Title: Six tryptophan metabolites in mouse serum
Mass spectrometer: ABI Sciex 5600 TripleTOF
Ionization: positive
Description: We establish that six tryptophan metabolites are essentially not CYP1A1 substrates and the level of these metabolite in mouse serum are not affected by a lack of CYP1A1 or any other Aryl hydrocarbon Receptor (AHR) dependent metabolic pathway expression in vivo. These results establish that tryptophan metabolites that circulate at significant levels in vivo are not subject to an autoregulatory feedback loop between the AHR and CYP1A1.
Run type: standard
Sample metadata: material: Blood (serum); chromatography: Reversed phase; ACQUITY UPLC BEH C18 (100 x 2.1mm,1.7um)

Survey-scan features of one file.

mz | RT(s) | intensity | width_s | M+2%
787.0398 | 775 | 6.2e2 | 14 | -
884.4946 | 777 | 5.9e2 | 19 | -
392.2865 | 777 | 5.4e2 | 36 | -
906.5008 | 777 | 5.4e2 | 14 | -
861.5031 | 777 | 5.3e2 | 19 | -
367.2092 | 777 | 5.1e2 | 19 | -
816.5480 | 779 | 7.3e2 | 14 | -
301.1613 | 779 | 5.5e2 | 19 | -
427.2523 | 779 | 4.8e2 | 29 | -
780.0813 | 782 | 1.1e3 | 12 | -
828.5589 | 782 | 1.0e3 | 12 | -
856.5761 | 782 | 1.0e3 | 19 | -
839.5149 | 782 | 9.1e2 | 21 | -
843.5277 | 782 | 5.5e2 | 19 | -
884.5015 | 784 | 1.1e3 | 38 | -
566.3202 | 784 | 8.7e2 | 31 | -
407.2507 | 784 | 7.9e2 | 52 | -
899.5015 | 784 | 7.5e2 | 19 | -
432.2828 | 784 | 7.2e2 | 19 | -
821.5248 | 784 | 6.9e2 | 19 | -
543.3283 | 784 | 6.7e2 | 48 | -
842.5868 | 784 | 5.5e2 | 17 | -
371.1060 | 784 | 5.4e2 | 31 | -
384.3709 | 786 | 1.0e3 | 55 | -
309.2036 | 786 | 7.9e2 | 24 | -
822.5969 | 786 | 7.4e2 | 19 | -
369.2258 | 786 | 6.9e2 | 59 | -
904.4799 | 789 | 1.4e3 | 57 | -
353.2303 | 789 | 9.5e2 | 31 | -
876.5711 | 789 | 9.4e2 | 14 | -
293.2098 | 789 | 8.5e2 | 31 | -
815.5509 | 789 | 8.0e2 | 12 | -
788.6001 | 789 | 5.8e2 | 21 | -
295.2266 | 789 | 5.7e2 | 31 | -
730.5369 | 791 | 1.1e3 | 17 | -
419.2454 | 791 | 8.1e2 | 31 | -
182.9623 | 791 | 6.4e2 | 40 | -
313.1644 | 791 | 5.9e2 | 26 | -
518.3230 | 794 | 1.3e3 | 52 | -
418.2503 | 794 | 1.1e3 | 21 | -
421.2488 | 794 | 9.8e2 | 29 | -
902.5317 | 794 | 9.5e2 | 29 | -
480.3342 | 794 | 7.1e2 | 31 | -
900.5143 | 794 | 6.4e2 | 14 | -
404.2801 | 794 | 6.3e2 | 10 | -
793.5922 | 796 | 1.3e3 | 19 | -
873.5436 | 796 | 1.3e3 | 69 | -
548.2749 | 796 | 1.3e3 | 29 | -
851.5769 | 796 | 1.1e3 | 26 | -
820.6222 | 796 | 1.0e3 | 12 | -
590.3250 | 796 | 1.0e3 | 33 | -
650.4399 | 796 | 9.8e2 | 36 | -
801.5334 | 796 | 9.5e2 | 17 | -
812.6119 | 796 | 9.0e2 | 17 | -
319.2241 | 796 | 6.6e2 | 59 | -
827.5395 | 798 | 1.1e3 | 14 | -
373.2212 | 798 | 1.1e3 | 29 | -
783.4751 | 798 | 9.1e2 | 21 | -
392.2817 | 798 | 8.8e2 | 29 | -
885.5025 | 798 | 8.6e2 | 29 | -
771.6017 | 798 | 8.1e2 | 19 | -
311.2261 | 798 | 6.8e2 | 14 | -
524.3650 | 801 | 1.0e3 | 36 | -
407.2450 | 801 | 8.8e2 | 24 | -
862.5077 | 803 | 1.3e3 | 48 | -
392.2267 | 803 | 1.2e3 | 45 | -
906.4937 | 803 | 1.1e3 | 26 | -
826.5310 | 803 | 1.1e3 | 14 | -
788.5177 | 803 | 1.1e3 | 29 | -
841.5783 | 803 | 1.0e3 | 36 | -
327.2142 | 803 | 8.5e2 | 38 | -
877.4735 | 803 | 7.3e2 | 19 | -
700.4269 | 803 | 7.2e2 | 19 | -
297.2453 | 803 | 6.5e2 | 26 | -
338.1712 | 806 | 9.7e2 | 55 | -
767.5339 | 806 | 9.2e2 | 10 | -
825.5476 | 806 | 8.9e2 | 21 | -
84.9943 | 806 | 7.2e2 | 78 | -
762.5189 | 806 | 5.8e2 | 24 | -
886.5149 | 808 | 1.1e3 | 21 | -
876.5889 | 808 | 1.1e3 | 19 | -
391.7722 | 808 | 1.0e3 | 21 | -
393.2959 | 808 | 5.4e2 | 19 | -
902.5437 | 810 | 1.0e3 | 21 | -
718.5722 | 810 | 9.3e2 | 14 | -
700.5272 | 810 | 7.7e2 | 64 | -
423.7696 | 813 | 1.2e3 | 26 | -
844.6037 | 813 | 1.1e3 | 29 | -
821.5347 | 815 | 1.4e3 | 40 | -
594.3783 | 815 | 1.2e3 | 33 | -
868.5469 | 815 | 1.1e3 | 19 | -
337.2338 | 815 | 9.8e2 | 86 | -
502.3274 | 815 | 8.1e2 | 26 | -
784.0733 | 817 | 1.3e3 | 17 | -
789.0435 | 817 | 8.1e2 | 17 | -
853.6153 | 817 | 7.2e2 | 17 | -
827.6023 | 817 | 6.4e2 | 17 | -
803.5547 | 820 | 1.3e3 | 26 | -
847.5474 | 820 | 1.3e3 | 29 | -
770.0626 | 820 | 1.2e3 | 57 | -
885.4936 | 820 | 1.1e3 | 24 | -
870.5541 | 820 | 1.1e3 | 24 | -
755.5374 | 820 | 9.9e2 | 33 | -
634.4145 | 820 | 9.7e2 | 21 | -
824.0467 | 820 | 5.5e2 | 12 | -
726.5403 | 822 | 1.3e3 | 36 | -
297.2402 | 822 | 1.1e3 | 19 | -
319.1606 | 822 | 9.2e2 | 57 | -
718.5270 | 825 | 1.2e3 | 24 | -
936.5428 | 825 | 1.1e3 | 36 | -
704.4540 | 825 | 1.1e3 | 21 | -
821.6276 | 825 | 1.1e3 | 24 | -
860.4922 | 825 | 9.5e2 | 29 | -
866.5377 | 825 | 7.9e2 | 52 | -
399.3107 | 825 | 4.6e2 | 17 | -
790.0469 | 827 | 1.4e3 | 76 | -
624.3838 | 827 | 1.1e3 | 21 | -
908.5951 | 827 | 1.1e3 | 29 | -
195.1031 | 827 | 7.8e2 | 14 | -
193.1587 | 829 | 1.3e3 | 21 | -
652.4174 | 829 | 9.8e2 | 19 | -
810.6692 | 829 | 9.4e2 | 17 | -
295.2264 | 829 | 8.5e2 | 24 | -
598.3676 | 829 | 8.3e2 | 17 | -
819.0676 | 829 | 7.9e2 | 17 | -
108.0802 | 829 | 6.9e2 | 55 | -
480.3092 | 832 | 1.3e3 | 31 | -
804.0553 | 832 | 1.2e3 | 14 | -
845.5345 | 832 | 1.1e3 | 59 | -
880.5561 | 832 | 9.8e2 | 43 | -
843.5862 | 832 | 9.1e2 | 19 | -
477.3159 | 832 | 9.1e2 | 19 | -
880.4793 | 834 | 1.3e3 | 24 | -
754.5784 | 834 | 1.2e3 | 31 | -
801.5418 | 834 | 1.1e3 | 43 | -
297.2418 | 834 | 9.5e2 | 17 | -
900.5216 | 834 | 8.6e2 | 24 | -
184.9853 | 834 | 6.2e2 | 107 | -
718.4618 | 836 | 1.1e3 | 21 | -
674.4449 | 836 | 1.1e3 | 26 | -
609.5231 | 836 | 1.0e3 | 67 | -
776.5508 | 839 | 1.3e3 | 26 | -
767.5411 | 839 | 1.3e3 | 36 | -
595.3823 | 839 | 1.2e3 | 14 | -
814.0411 | 839 | 1.0e3 | 40 | -
632.2752 | 839 | 9.5e2 | 43 | -
882.5846 | 839 | 7.7e2 | 19 | -
735.5759 | 839 | 7.0e2 | 19 | -
391.7801 | 839 | 6.5e2 | 19 | -
419.2594 | 841 | 1.2e3 | 26 | -
896.5640 | 841 | 1.1e3 | 19 | -
793.0538 | 841 | 1.1e3 | 45 | -
753.5902 | 841 | 1.1e3 | 17 | -
841.5839 | 841 | 1.0e3 | 21 | -
849.5744 | 844 | 1.3e3 | 26 | -
436.2573 | 844 | 1.2e3 | 17 | -
797.5415 | 844 | 1.2e3 | 19 | -
808.4702 | 846 | 6.8e2 | 19 | -
398.2580 | 846 | 5.1e2 | 10 | -
730.4673 | 848 | 1.3e3 | 38 | -
888.5169 | 848 | 1.3e3 | 14 | -
865.5255 | 848 | 1.2e3 | 21 | -
665.4212 | 848 | 1.1e3 | 29 | -
769.5606 | 848 | 1.1e3 | 12 | -
923.5002 | 848 | 8.9e2 | 33 | -
273.1681 | 848 | 7.9e2 | 50 | -
807.0674 | 848 | 7.4e2 | 19 | -
726.5477 | 851 | 1.3e3 | 14 | -
980.5758 | 851 | 1.3e3 | 45 | -
732.4455 | 851 | 1.2e3 | 57 | -
718.5320 | 851 | 1.0e3 | 74 | -
769.4766 | 851 | 9.1e2 | 19 | -
876.4924 | 851 | 6.7e2 | 29 | -
447.3844 | 851 | 5.8e2 | 38 | -
842.5648 | 853 | 1.3e3 | 21 | -
725.5308 | 853 | 9.7e2 | 102 | -
853.5362 | 853 | 9.2e2 | 12 | -
694.4287 | 853 | 9.2e2 | 12 | -
331.2087 | 853 | 8.2e2 | 50 | -
384.3665 | 853 | 6.3e2 | 17 | -
924.5152 | 855 | 1.3e3 | 31 | -
904.4773 | 855 | 1.2e3 | 31 | -
806.4537 | 855 | 1.1e3 | 24 | -
895.6104 | 855 | 1.0e3 | 14 | -
816.0662 | 855 | 1.0e3 | 12 | -
692.4505 | 855 | 7.3e2 | 24 | -
650.3978 | 858 | 9.9e2 | 24 | -
837.6048 | 858 | 9.0e2 | 29 | -
842.5238 | 860 | 1.0e3 | 50 | -
718.5752 | 860 | 8.4e2 | 90 | -
824.5254 | 860 | 7.7e2 | 19 | -
782.0752 | 863 | 1.2e3 | 17 | -
690.4353 | 863 | 1.2e3 | 55 | -
418.7496 | 863 | 1.1e3 | 93 | -
823.6059 | 863 | 9.7e2 | 38 | -
813.6147 | 863 | 8.1e2 | 21 | -
767.5376 | 863 | 7.6e2 | 14 | -
836.4962 | 863 | 5.9e2 | 31 | -
665.4293 | 865 | 1.4e3 | 43 | -
716.4505 | 865 | 1.3e3 | 19 | -
903.5360 | 865 | 1.1e3 | 38 | -
521.3266 | 865 | 1.1e3 | 14 | -
499.3151 | 865 | 1.1e3 | 10 | -
401.2897 | 865 | 9.8e2 | 17 | -
837.5462 | 865 | 9.0e2 | 14 | -
894.5491 | 865 | 8.1e2 | 31 | -
852.5279 | 865 | 6.5e2 | 24 | -
866.5314 | 867 | 1.2e3 | 24 | -
480.2797 | 867 | 8.2e2 | 38 | -
897.5031 | 867 | 6.1e2 | 21 | -
900.5242 | 870 | 1.1e3 | 24 | -
853.6046 | 870 | 9.9e2 | 33 | -
438.3821 | 870 | 6.8e2 | 24 | -
702.5456 | 870 | 5.4e2 | 17 | -
672.4143 | 872 | 1.0e3 | 17 | -
750.6026 | 872 | 1.0e3 | 67 | -
700.5295 | 872 | 9.0e2 | 19 | -
808.4657 | 872 | 8.3e2 | 26 | -
805.4943 | 872 | 7.8e2 | 21 | -
944.5512 | 872 | 7.5e2 | 21 | -
730.4571 | 872 | 6.7e2 | 12 | -
938.5569 | 872 | 5.7e2 | 19 | -
824.0366 | 874 | 1.0e3 | 74 | -
784.4743 | 874 | 9.9e2 | 29 | -
666.4299 | 874 | 8.7e2 | 26 | -
899.5060 | 874 | 6.1e2 | 12 | -
392.2871 | 874 | 5.1e2 | 24 | -
888.5057 | 874 | 4.8e2 | 14 | -
301.1413 | 877 | 1.3e3 | 10 | -
775.5883 | 877 | 1.1e3 | 17 | -
882.5798 | 877 | 8.9e2 | 21 | -
665.4200 | 877 | 7.9e2 | 36 | -
844.5886 | 877 | 7.7e2 | 38 | -
770.5056 | 877 | 7.2e2 | 31 | -
886.5548 | 877 | 7.1e2 | 14 | -
781.0828 | 877 | 6.8e2 | 31 | -
706.4631 | 877 | 6.0e2 | 50 | -
636.4224 | 879 | 1.2e3 | 24 | -
803.0542 | 879 | 1.2e3 | 17 | -
733.4489 | 879 | 8.3e2 | 14 | -
783.0603 | 879 | 6.7e2 | 14 | -
843.5967 | 879 | 6.3e2 | 67 | -
108.0804 | 879 | 5.5e2 | 109 | -
864.5204 | 882 | 1.2e3 | 38 | -
824.5390 | 882 | 1.1e3 | 24 | -
880.5579 | 882 | 1.1e3 | 40 | -
395.2210 | 882 | 8.2e2 | 21 | -
734.5118 | 882 | 7.4e2 | 17 | -
412.7716 | 882 | 6.8e2 | 40 | -
843.5590 | 882 | 6.3e2 | 19 | -
418.2508 | 882 | 5.6e2 | 43 | -
373.2205 | 882 | 5.4e2 | 40 | -
906.5716 | 884 | 1.2e3 | 43 | -
848.6066 | 884 | 9.1e2 | 24 | -
748.5728 | 884 | 8.4e2 | 24 | -
796.5370 | 884 | 8.3e2 | 29 | -
994.5609 | 884 | 8.2e2 | 19 | -
882.4991 | 884 | 6.8e2 | 24 | -
520.3360 | 884 | 5.5e2 | 21 | -
864.5894 | 886 | 1.3e3 | 29 | -
904.5562 | 886 | 1.1e3 | 52 | -
866.5180 | 886 | 1.1e3 | 19 | -
846.5347 | 886 | 1.1e3 | 12 | -
750.6008 | 886 | 9.2e2 | 59 | -
852.5486 | 886 | 7.6e2 | 19 | -
431.2616 | 886 | 5.4e2 | 19 | -
421.7955 | 886 | 3.8e2 | 31 | -
878.5425 | 889 | 1.3e3 | 38 | -
884.5015 | 889 | 1.0e3 | 50 | -
963.5600 | 889 | 1.0e3 | 48 | -
928.5539 | 889 | 9.7e2 | 14 | -
846.5991 | 889 | 9.1e2 | 38 | -
912.5125 | 889 | 6.4e2 | 17 | -
273.1663 | 889 | 4.6e2 | 21 | -
383.3175 | 889 | 4.0e2 | 17 | -
726.5419 | 891 | 1.3e3 | 71 | -
888.5558 | 891 | 1.2e3 | 14 | -
820.5366 | 891 | 1.0e3 | 31 | -
769.5537 | 891 | 5.9e2 | 14 | -
407.7477 | 891 | 4.3e2 | 17 | -
886.5384 | 893 | 9.8e2 | 26 | -
870.5996 | 893 | 9.0e2 | 21 | -
926.5362 | 893 | 8.2e2 | 24 | -
899.5809 | 893 | 8.1e2 | 7 | -
283.2641 | 893 | 7.3e2 | 76 | -
304.1756 | 893 | 6.2e2 | 21 | -
138.9759 | 893 | 4.4e2 | 26 | -
408.7487 | 893 | 4.1e2 | 19 | -
857.5797 | 896 | 1.1e3 | 83 | -
814.0548 | 896 | 7.6e2 | 14 | -
630.3740 | 896 | 5.4e2 | 26 | -
772.4764 | 896 | 5.3e2 | 19 | -
893.5931 | 896 | 4.9e2 | 24 | -
69.9933 | 896 | 3.2e2 | 26 | -
363.1651 | 898 | 1.1e3 | 57 | -
871.5480 | 898 | 8.5e2 | 43 | -
900.5170 | 898 | 8.1e2 | 38 | -
424.7762 | 898 | 7.0e2 | 40 | -
906.5007 | 898 | 6.9e2 | 24 | -
732.4851 | 898 | 6.3e2 | 14 | -
362.1721 | 898 | 5.5e2 | 31 | -
905.5647 | 898 | 4.4e2 | 19 | -
373.2748 | 898 | 3.6e2 | 26 | -
825.5827 | 901 | 1.1e3 | 21 | -
892.5423 | 901 | 1.1e3 | 45 | -
775.5586 | 901 | 9.7e2 | 33 | -
825.5395 | 901 | 7.5e2 | 14 | -
416.7829 | 901 | 6.8e2 | 17 | -
406.7520 | 901 | 6.1e2 | 19 | -
419.2556 | 901 | 6.1e2 | 40 | -
520.3377 | 901 | 5.8e2 | 19 | -
755.5460 | 901 | 5.5e2 | 31 | -
348.2029 | 901 | 5.2e2 | 33 | -
226.1806 | 901 | 3.8e2 | 26 | -
898.5667 | 903 | 1.2e3 | 40 | -
728.5634 | 903 | 4.4e2 | 12 | -
305.1573 | 903 | 4.2e2 | 43 | -
90.5067 | 903 | 3.0e2 | 17 | -
867.5843 | 908 | 8.3e2 | 55 | -
444.7583 | 908 | 7.8e2 | 45 | -
816.0528 | 908 | 5.9e2 | 31 | -
994.5538 | 908 | 5.1e2 | 14 | -
128.9609 | 908 | 2.9e2 | 14 | -
796.5253 | 910 | 6.0e2 | 21 | -
944.5467 | 910 | 5.4e2 | 19 | -
624.3873 | 910 | 3.7e2 | 14 | -
876.5920 | 912 | 1.4e3 | 62 | -
752.5606 | 912 | 1.2e3 | 24 | -
429.3734 | 912 | 1.1e3 | 59 | -
634.4077 | 915 | 1.2e3 | 36 | -
762.5023 | 915 | 8.5e2 | 36 | -
848.6164 | 915 | 7.4e2 | 26 | -
722.5026 | 915 | 6.6e2 | 21 | -
236.1659 | 915 | 3.1e2 | 14 | -
826.5490 | 917 | 1.3e3 | 21 | -
678.4745 | 917 | 1.1e3 | 21 | -
864.5312 | 917 | 8.8e2 | 31 | -
839.5560 | 917 | 7.9e2 | 31 | -
357.8027 | 917 | 7.5e2 | 74 | -
772.4797 | 917 | 5.3e2 | 12 | -
793.0466 | 917 | 4.6e2 | 26 | -
837.5495 | 920 | 8.9e2 | 24 | -
404.7820 | 920 | 5.9e2 | 31 | -
682.4682 | 920 | 5.8e2 | 29 | -
733.4552 | 920 | 5.4e2 | 19 | -
383.3207 | 920 | 4.0e2 | 29 | -
884.5146 | 922 | 1.2e3 | 33 | -
777.5741 | 922 | 1.2e3 | 45 | -
726.4340 | 922 | 7.5e2 | 38 | -
811.5369 | 922 | 7.0e2 | 29 | -
869.5326 | 922 | 7.0e2 | 36 | -
590.4296 | 922 | 6.4e2 | 10 | -
271.1527 | 922 | 4.0e2 | 24 | -
858.5396 | 922 | 4.0e2 | 21 | -
825.5671 | 924 | 1.3e3 | 19 | -
897.5365 | 927 | 8.5e2 | 24 | -
824.5354 | 927 | 8.4e2 | 19 | -
427.7809 | 927 | 6.7e2 | 57 | -
907.4991 | 927 | 6.1e2 | 33 | -
844.5709 | 929 | 9.6e2 | 14 | -
755.5473 | 929 | 8.1e2 | 17 | -
623.4104 | 929 | 6.5e2 | 40 | -
880.4895 | 929 | 6.5e2 | 29 | -
805.6184 | 931 | 1.2e3 | 17 | -
899.5747 | 931 | 7.4e2 | 55 | -
778.5770 | 931 | 6.9e2 | 14 | -
445.7581 | 931 | 6.8e2 | 55 | -
351.2197 | 931 | 6.6e2 | 26 | -
734.5159 | 931 | 5.3e2 | 40 | -
85.9405 | 931 | 4.2e2 | 67 | -
891.5213 | 934 | 1.2e3 | 24 | -
871.5629 | 934 | 9.9e2 | 17 | -
853.6115 | 934 | 9.3e2 | 29 | -
849.0436 | 934 | 8.4e2 | 29 | -
864.5185 | 934 | 8.2e2 | 31 | -
880.5636 | 934 | 6.5e2 | 14 | -
138.9753 | 934 | 5.2e2 | 21 | -
823.0352 | 936 | 1.2e3 | 29 | -
445.2553 | 936 | 6.7e2 | 24 | -
433.7544 | 939 | 1.3e3 | 38 | -
753.5260 | 939 | 1.3e3 | 45 | -
902.5357 | 939 | 1.0e3 | 55 | -
705.4557 | 939 | 1.0e3 | 43 | -
796.5313 | 939 | 1.0e3 | 14 | -
721.5649 | 939 | 8.5e2 | 19 | -
413.2669 | 939 | 7.0e2 | 19 | -
660.4239 | 939 | 6.4e2 | 57 | -
367.1965 | 939 | 4.6e2 | 19 | -
907.5780 | 941 | 1.3e3 | 31 | -
648.4226 | 941 | 1.2e3 | 59 | -
331.2110 | 941 | 8.7e2 | 14 | -
443.3352 | 941 | 7.7e2 | 71 | -
441.2101 | 941 | 7.2e2 | 19 | -
438.3797 | 941 | 6.4e2 | 26 | -
732.4823 | 941 | 6.2e2 | 14 | -
808.0596 | 943 | 1.1e3 | 17 | -
416.2761 | 943 | 1.0e3 | 31 | -
909.4986 | 943 | 1.0e3 | 21 | -
690.4695 | 943 | 9.0e2 | 40 | -
408.2533 | 943 | 9.0e2 | 24 | -
